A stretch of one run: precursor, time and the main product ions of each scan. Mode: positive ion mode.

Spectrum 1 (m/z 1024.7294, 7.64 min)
478.3062|14
496.3226|88
497.3246|2
510.3369|6
511.3478|16
528.5058|4
529.3535|100
529.9964|2
543.3781|7
599.3972|30
631.6393|2
632.4785|33
965.6482|2
1006.6788|2

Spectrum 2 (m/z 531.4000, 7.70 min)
104.1066|44
105.1098|12
106.1106|2
124.9995|1
184.0729|100
185.0765|35
186.0772|21
258.1105|1
347.3365|1
348.3398|2
512.3900|4
513.3940|11
531.4044|26

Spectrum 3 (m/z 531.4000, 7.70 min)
184.0565|32
185.0517|11
186.0511|5
511.4539|3
512.4064|100
513.3813|85

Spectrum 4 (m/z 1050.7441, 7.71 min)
104.1067|59
105.1099|2
124.9996|2
184.0730|100
185.0767|3
258.1098|3
339.2889|1
346.3324|1
504.3449|9
505.3480|2
511.3884|9
512.3914|2
522.3555|49
523.3580|10
529.3986|50
530.4017|9

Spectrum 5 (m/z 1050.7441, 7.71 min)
504.3505|16
511.3936|16
522.3626|98
523.3464|3
528.5812|6
529.3996|100
530.4300|1
536.3611|7
543.4326|7
625.4300|33
631.5182|1
632.5187|32
991.6726|2
1032.7694|2

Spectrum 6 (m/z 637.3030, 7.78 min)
524.9034|1
525.9276|23
581.1241|64
581.7816|100

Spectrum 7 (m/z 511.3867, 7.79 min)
184.0936|8
272.1877|2
452.3251|100
453.2473|2
492.3605|9
493.3601|7
494.4630|2

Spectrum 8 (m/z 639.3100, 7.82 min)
147.1164|1
337.0232|3
338.0262|3
339.0278|2
393.0859|5
394.0891|8
395.0909|6
469.1143|1
470.1207|2
471.1223|2
525.1824|2
526.1830|17
527.1850|29
581.2441|2
582.2448|30
583.2473|100
639.3109|15

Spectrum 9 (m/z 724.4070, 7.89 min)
325.3449|1
406.2661|2
414.0370|1
541.4575|1
542.3254|1
547.3093|1
558.4532|2
573.2888|4
585.6982|2
599.4271|1
637.4058|22
638.3182|100
646.1719|2
648.7158|4
661.1149|2
664.0881|6
665.3685|5
674.6226|1
675.5714|3
678.4336|2
688.2398|2
690.5168|5
694.3937|1
702.4441|2
706.4189|11
707.5593|9
714.6999|15
715.7317|3

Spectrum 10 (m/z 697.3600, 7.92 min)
558.7567|1
637.3596|100
638.4379|11
639.5413|1
641.2103|2
659.3328|17
660.4298|2
666.9216|1
678.2070|1
679.5493|11
680.6218|4
681.4404|4
688.3816|1

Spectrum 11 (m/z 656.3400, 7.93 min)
91.9128|35
140.0018|32
161.0603|34
164.1499|48
231.9280|39
254.2637|38
431.2839|34
473.3206|72
548.7887|41
568.7244|31
583.2487|100
597.3157|99
603.0907|38
603.1644|29
604.0715|43
639.3085|99

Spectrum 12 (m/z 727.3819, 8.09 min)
133.8225|2
229.9904|2
231.0762|2
256.7903|2
283.1069|3
313.1195|6
317.3003|2
369.1819|36
399.4846|2
483.4503|2
557.2056|18
613.2673|75
614.2742|7
614.6403|2
653.6213|2
656.7507|2
669.3304|100
670.3381|11
727.3834|6

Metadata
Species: Homo sapiens
Mass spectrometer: LTQ Velos ETD
Study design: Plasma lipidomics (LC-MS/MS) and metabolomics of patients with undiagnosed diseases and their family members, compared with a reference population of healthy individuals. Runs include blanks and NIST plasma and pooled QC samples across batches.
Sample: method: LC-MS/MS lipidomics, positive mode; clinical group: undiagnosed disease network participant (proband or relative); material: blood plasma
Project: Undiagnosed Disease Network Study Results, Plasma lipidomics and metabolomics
